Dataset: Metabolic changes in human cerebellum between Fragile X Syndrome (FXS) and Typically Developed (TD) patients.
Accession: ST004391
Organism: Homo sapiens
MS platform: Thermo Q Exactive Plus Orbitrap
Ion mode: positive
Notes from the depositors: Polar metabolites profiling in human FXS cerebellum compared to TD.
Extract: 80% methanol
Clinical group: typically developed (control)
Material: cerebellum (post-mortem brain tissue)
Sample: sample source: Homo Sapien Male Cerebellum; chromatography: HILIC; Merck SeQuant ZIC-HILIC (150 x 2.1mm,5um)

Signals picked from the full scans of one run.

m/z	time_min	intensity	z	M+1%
346.124	7.73	6.3e4	-	-
144.928	7.73	3.3e4	-	-
170.092	7.76	3.1e5	-	-
256.090	7.76	2.4e5	-	-
187.071	7.76	2.4e5	-	-
311.091	7.76	2.1e5	-	-
186.087	7.76	2.0e5	-	-
297.117	7.76	1.9e5	-	-
191.103	7.76	1.8e5	-	-
330.059	7.76	1.1e5	-	-
257.124	7.76	8.1e4	-	-
388.230	7.76	6.7e4	-	-
286.150	7.76	6.2e4	-	-
83.086	7.76	3.6e4	-	-
122.078	7.76	3.4e4	-	-
361.172	7.76	3.2e4	-	-
226.080	7.78	3.1e5	-	-
351.158	7.78	2.5e5	1	14
106.087	7.78	2.5e5	-	-
338.182	7.78	2.3e5	-	-
313.091	7.78	1.2e5	-	-
474.161	7.78	8.4e4	-	-
304.151	7.78	5.1e4	-	-
180.087	7.78	4.8e4	-	-
292.103	7.80	3.5e5	1	16
279.048	7.80	3.3e5	-	-
242.054	7.80	2.0e5	-	-
272.064	7.80	1.5e5	-	-
185.053	7.80	1.4e5	-	-
235.080	7.80	1.1e5	-	-
304.161	7.80	9.3e4	-	-
159.076	7.80	8.9e4	-	-
317.218	7.80	7.7e4	-	-
161.092	7.80	6.2e4	-	-
201.027	7.80	4.3e4	-	-
114.055	7.80	3.8e4	-	-
576.193	7.80	3.7e4	-	-
269.111	7.83	2.4e5	-	-
283.101	7.83	1.7e5	-	-
212.064	7.83	1.6e5	-	-
